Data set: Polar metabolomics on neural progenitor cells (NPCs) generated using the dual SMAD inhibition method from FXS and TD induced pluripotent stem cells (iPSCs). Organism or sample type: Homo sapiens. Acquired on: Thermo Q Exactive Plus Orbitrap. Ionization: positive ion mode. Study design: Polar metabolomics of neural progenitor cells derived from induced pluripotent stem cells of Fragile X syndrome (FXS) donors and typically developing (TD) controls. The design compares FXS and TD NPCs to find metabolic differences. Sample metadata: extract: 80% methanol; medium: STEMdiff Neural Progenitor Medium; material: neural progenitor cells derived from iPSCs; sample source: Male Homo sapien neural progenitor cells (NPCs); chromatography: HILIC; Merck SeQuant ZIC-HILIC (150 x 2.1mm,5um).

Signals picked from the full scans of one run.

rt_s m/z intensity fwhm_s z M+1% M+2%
490 130.043 8.6e5 11 - - -
490 130.038 7.7e5 6 - - -
491 110.027 1.8e7 11 1 2 5
491 664.116 1.2e7 11 1 27 6
491 123.055 4.1e6 152 - - -
491 686.097 1.5e6 16 1 27 -
493 147.076 6.3e8 13 1 6 1
493 130.050 5.0e8 14 1 0 1
493 84.045 9.3e7 8 1 5 -
493 131.053 2.8e7 14 1 3 -
493 171.076 2.1e7 13 1 8 -
493 101.071 9.7e6 10 1 7 -
493 148.073 5.2e6 13 1 5 -
493 74.097 4.1e6 18 - - -
493 146.093 1.5e6 13 - - -
493 126.022 1.0e6 10 - - -
493 173.092 1.0e6 13 - - -
493 85.029 5.8e5 14 - - -
494 85.048 4.2e6 14 1 8 -
494 102.055 2.8e6 11 - - -
494 110.071 1.6e6 25 - - -
494 345.213 5.8e5 13 - - -
494 80.050 5.8e5 11 - - -
496 131.118 5.3e6 18 1 8 -
496 151.048 2.2e6 17 - - -
496 113.108 1.9e6 32 1 9 -
496 147.095 1.2e6 10 - - -
496 278.065 8.9e5 17 - - -
496 147.056 7.4e5 13 - - -
496 147.019 7.0e5 14 - - -
496 125.071 6.6e5 18 - - -
496 147.063 6.6e5 17 - - -
496 147.088 6.4e5 14 - - -
496 147.947 6.0e5 14 - - -
496 130.002 6.0e5 14 - - -
496 130.039 5.9e5 13 - - -
497 169.058 1.8e7 18 1 6 -
497 88.076 2.8e6 18 - - -
497 72.081 2.0e6 14 - - -
497 185.032 1.8e6 17 - - -
497 152.032 1.4e6 17 - - -
497 191.040 1.1e6 11 - - -
497 123.041 1.0e6 44 - - -
498 101.071 8.5e6 7 - - -
500 155.043 1.7e6 8 - - -
500 87.045 1.5e6 20 - - -
500 365.105 1.2e6 10 - - -
500 87.056 7.5e5 11 - - -
501 133.061 7.2e6 11 1 5 -
501 156.077 7.0e6 34 - - -
501 123.055 3.3e6 8 - - -
503 473.119 9.4e5 11 - - -
504 190.071 4.0e6 10 1 7 -
504 90.055 3.6e6 8 1 4 -
504 88.076 2.6e6 13 - - -
504 172.060 7.6e5 10 - - -
505 361.182 1.4e6 13 1 16 -
507 104.071 3.3e6 7 1 4 -
508 87.045 2.1e6 30 - - -
508 86.061 9.2e5 14 - - -
510 308.091 1.8e8 11 1 10 4
510 74.097 4.4e6 21 - - -
510 179.048 2.8e6 11 1 6 4
510 615.175 2.6e6 11 1 23 11
510 637.157 1.2e6 13 1 19 -
510 233.059 9.8e5 13 - - -
511 104.071 3.9e6 7 1 4 -
512 330.073 1.9e7 17 1 10 4
512 130.159 2.5e6 125 - - -
512 72.081 2.4e6 24 - - -
512 110.072 2.0e6 21 - - -
512 152.049 1.0e6 11 - - -
512 227.114 6.2e5 11 - - -
512 519.179 5.8e5 11 1 23 -
514 156.077 8.7e6 8 1 6 1
514 346.047 3.2e6 17 1 9 12
517 148.060 2.0e8 10 1 6 1
517 118.061 4.1e7 7 1 3 -
517 84.045 3.4e7 10 1 5 -
517 102.055 1.1e7 10 1 6 -
517 513.139 2.2e6 8 1 18 -
517 76.040 2.1e6 13 - - -
517 86.097 1.1e6 14 - - -
517 149.057 7.6e5 11 - - -
517 131.034 6.7e5 10 - - -
518 106.050 2.1e6 10 - - -
518 238.045 8.4e5 8 - - -
518 491.157 7.0e5 10 - - -
520 262.050 1.2e7 31 - - -
520 399.144 7.2e6 11 1 17 5
520 216.063 4.9e6 10 - - -
520 301.127 2.8e6 7 - - -
520 184.096 9.8e5 20 - - -
520 421.111 8.8e5 10 - - -
521 206.055 8.1e6 20 - - -
521 176.055 4.6e6 10 - - -
521 86.097 2.6e6 6 1 5 -
521 158.045 1.6e6 10 - - -
521 399.129 9.6e5 10 - - -
522 222.029 1.8e6 18 - - -
522 381.103 1.0e6 10 - - -
524 184.073 9.4e8 15 1 5 1
524 367.139 1.0e8 13 1 11 2
524 185.071 3.2e6 15 - - -
524 125.000 2.9e6 15 - - -
524 98.984 1.5e6 13 - - -
524 104.107 1.4e6 13 - - -
524 395.161 8.4e5 21 - - -
524 582.210 6.2e5 13 - - -
524 263.054 5.8e5 28 - - -
525 134.045 4.2e6 7 - - -
527 427.106 4.6e6 17 1 14 -
527 550.205 1.7e6 11 - - -
527 184.041 7.9e5 10 - - -
527 184.108 6.1e5 14 - - -
527 184.044 6.0e5 11 - - -
528 389.121 2.6e6 16 - - -
528 162.076 2.0e6 11 - - -
528 182.867 1.0e6 16 - - -
528 185.292 9.7e5 16 - - -
528 184.152 9.6e5 15 - - -
528 378.124 7.9e5 13 - - -
528 184.052 6.1e5 10 - - -
529 134.045 4.4e6 8 1 4 -
529 88.040 9.0e5 17 - - -
529 182.864 7.0e5 21 - - -
529 185.295 6.4e5 20 - - -
529 144.066 6.4e5 11 - - -
532 88.076 3.0e6 34 - - -
534 123.040 1.1e6 31 1 16 -
535 147.076 3.7e6 13 - - -
535 330.073 8.0e5 13 1 11 -
536 310.113 8.2e5 13 1 12 -
539 428.036 1.9e6 11 1 12 3
539 164.067 7.2e5 40 1 13 -
541 489.114 1.1e6 11 1 18 -
542 395.109 1.4e6 10 1 10 -
542 234.025 7.2e5 11 - - -
544 212.043 2.3e7 10 1 5 1
544 74.097 4.6e6 38 - - -
544 132.077 2.4e6 11 - - -
544 423.078 1.7e6 9 1 9 -
544 115.123 9.5e5 40 - - -
544 114.066 8.4e5 24 - - -
544 216.014 6.8e5 13 - - -
545 245.113 1.0e6 13 1 12 -
545 290.020 7.0e5 11 - - -
546 608.089 2.9e6 11 1 20 5
546 138.055 1.4e6 11 1 9 -
546 405.009 5.8e5 10 - - -
548 204.087 3.2e6 11 1 9 -
548 192.032 3.2e6 16 1 8 5
548 146.027 1.0e6 14 1 5 -
548 282.118 7.3e5 11 1 13 -
549 630.071 8.1e5 13 1 19 -
551 113.108 2.2e6 24 - - -
552 123.041 1.3e6 6 1 13 -
556 72.081 1.8e6 30 - - -
556 330.073 8.4e5 11 1 11 -
558 156.077 5.6e6 16 1 7 -
558 104.107 1.6e6 7 - - -
558 231.098 9.5e5 13 - - -
559 164.008 1.7e6 11 - - -
561 283.045 2.9e6 9 1 4 -
561 88.076 2.6e6 10 - - -
561 305.027 9.6e5 9 - - -
564 142.026 1.0e7 13 1 2 1
568 459.902 1.3e6 10 1 8 -
568 204.087 5.8e5 14 1 9 -
571 416.860 2.9e6 13 1 5 3
571 98.985 6.8e5 10 - - -
572 336.894 1.3e6 20 1 5 -
574 438.842 1.1e6 17 1 5 -
574 335.073 8.1e5 9 1 10 -
575 74.097 4.8e6 16 - - -
575 268.103 6.1e5 16 1 10 -
576 115.123 1.0e6 64 - - -
578 74.061 7.4e5 201 - - -
579 104.107 9.1e6 7 - - -
579 131.118 3.6e6 7 - - -
579 223.075 2.1e6 13 1 8 4
584 104.107 1.9e7 4 - - -
584 389.132 5.8e5 11 1 12 -
585 310.113 1.0e6 10 1 12 -
585 447.067 9.2e5 10 1 11 -
585 324.059 7.1e5 10 1 11 -
589 104.107 3.4e7 6 1 0 -
589 131.118 5.9e6 16 1 7 -
589 88.076 2.8e6 37 - - -
589 114.092 2.3e6 24 1 6 -
591 74.097 5.2e6 23 - - -
591 105.111 1.8e6 16 1 3 -
591 90.092 6.8e5 217 - - -
593 198.027 2.6e6 10 1 4 -
595 570.999 7.2e5 14 1 28 16
596 508.003 8.4e6 14 1 11 3
596 529.970 1.6e6 13 1 24 17
596 584.089 1.1e6 11 1 18 5
596 136.062 1.1e6 37 1 6 -
598 405.009 3.2e6 13 1 9 3
598 422.036 1.6e6 13 1 10 -
601 123.041 9.2e5 17 - - -
602 291.130 3.0e6 11 1 11 -
602 122.072 1.4e6 40 - - -
604 265.112 4.8e6 31 1 12 -
604 139.123 7.9e5 118 - - -
611 283.019 6.3e5 11 - - -
616 305.098 3.1e7 11 1 12 2
616 350.156 2.5e7 11 1 15 2
616 148.060 9.3e6 11 1 6 -
616 327.080 7.1e6 10 1 12 2
616 631.171 2.1e6 9 1 27 6
616 84.045 1.4e6 11 1 5 -
616 343.054 1.3e6 11 1 13 6
616 287.087 8.5e5 11 1 12 -
618 74.097 5.1e6 11 - - -
626 336.140 6.0e5 10 1 15 -
628 242.642 6.9e5 16 2 23 -
632 709.791 8.1e5 17 - - -
634 710.077 7.4e5 20 - - -
634 142.948 7.3e5 29 - - -
634 710.220 7.1e5 17 - - -
635 709.934 9.4e5 17 - - -
644 74.097 5.4e6 29 - - -
644 203.150 1.5e6 17 1 10 -
644 239.106 1.1e6 6 - - -
644 147.076 1.0e6 66 - - -
644 132.077 9.2e5 6 - - -
647 613.159 8.9e6 11 1 25 10
647 635.142 1.5e6 10 1 24 11
648 307.083 1.7e6 11 2 20 -
649 263.087 5.8e5 11 1 11 -
652 74.097 4.8e6 14 - - -
652 249.072 1.8e6 12 1 8 -
657 484.976 1.4e6 13 1 10 3
657 502.002 8.2e5 13 1 11 -
664 215.016 8.3e5 13 1 6 -
665 74.097 5.2e6 13 - - -
667 322.993 2.7e6 14 1 7 2
667 362.985 1.1e6 19 1 8 -
667 341.003 1.1e6 13 1 9 -
668 100.112 1.0e6 231 - - -
674 88.076 2.8e6 83 - - -
675 74.097 5.1e6 7 - - -
675 115.123 1.1e6 124 - - -
683 306.093 8.0e5 12 1 11 -
684 189.160 3.2e6 17 1 10 -
697 133.097 6.0e5 22 - - -
704 72.081 1.6e6 164 - - -
723 74.097 5.0e6 9 - - -
724 131.086 1.4e6 414 - - -
727 142.948 6.3e5 79 - - -
730 87.092 5.9e5 222 - - -
732 88.076 3.1e6 56 - - -
732 72.081 1.7e6 11 - - -
739 137.065 5.8e5 10 - - -
740 325.160 9.6e5 24 1 14 -
742 137.071 1.0e8 24 1 0 -
742 138.074 8.0e6 20 1 3 -
742 123.041 1.7e6 144 - - -
742 115.123 9.3e5 9 - - -
746 251.160 1.5e6 21 - - -
746 137.076 8.3e5 21 - - -
749 87.045 1.4e6 217 - - -
749 137.075 8.0e5 23 - - -
750 74.097 6.4e6 13 - - -
753 88.076 3.2e6 64 - - -
753 114.092 9.1e5 142 - - -
754 115.123 1.1e6 13 - - -
756 322.077 3.0e7 11 1 13 2
756 367.134 1.8e7 11 1 15 3
756 344.058 1.5e7 11 1 13 2
756 665.128 3.6e6 10 1 27 8
756 304.066 2.8e6 11 1 13 -
756 246.181 2.4e6 21 1 12 -
756 360.032 2.1e6 11 1 12 7
756 276.071 8.7e5 11 - - -
756 286.056 7.5e5 11 1 15 -
757 100.112 8.2e5 9 - - -
757 468.182 7.8e5 11 1 15 -
760 147.113 1.1e7 20 1 6 -
762 130.086 5.7e6 21 1 7 -
762 84.081 1.9e6 23 1 6 -
764 156.077 7.2e5 27 - - -
772 115.123 1.1e6 24 - - -
773 72.081 1.8e6 32 - - -
777 87.092 7.2e5 37 - - -
787 175.119 6.8e7 30 1 7 -
787 115.123 9.9e5 11 - - -
789 176.116 1.0e6 30 1 8 -
789 219.109 6.9e5 21 1 10 -
792 197.101 1.0e6 24 1 9 -
796 74.097 6.5e6 49 - - -
810 74.097 6.5e6 30 - - -
836 74.097 6.5e6 23 - - -
861 74.097 6.7e6 19 - - -
864 88.076 3.3e6 23 - - -
881 74.097 6.8e6 13 - - -
891 74.097 6.7e6 9 - - -
923 88.076 3.4e6 23 - - -
937 74.097 7.1e6 20 - - -
944 74.097 7.7e6 38 - - -
944 171.149 5.4e6 110 - - -
944 88.076 3.5e6 27 - - -
972 72.081 2.8e6 190 - - -
977 72.081 3.0e6 14 - - -
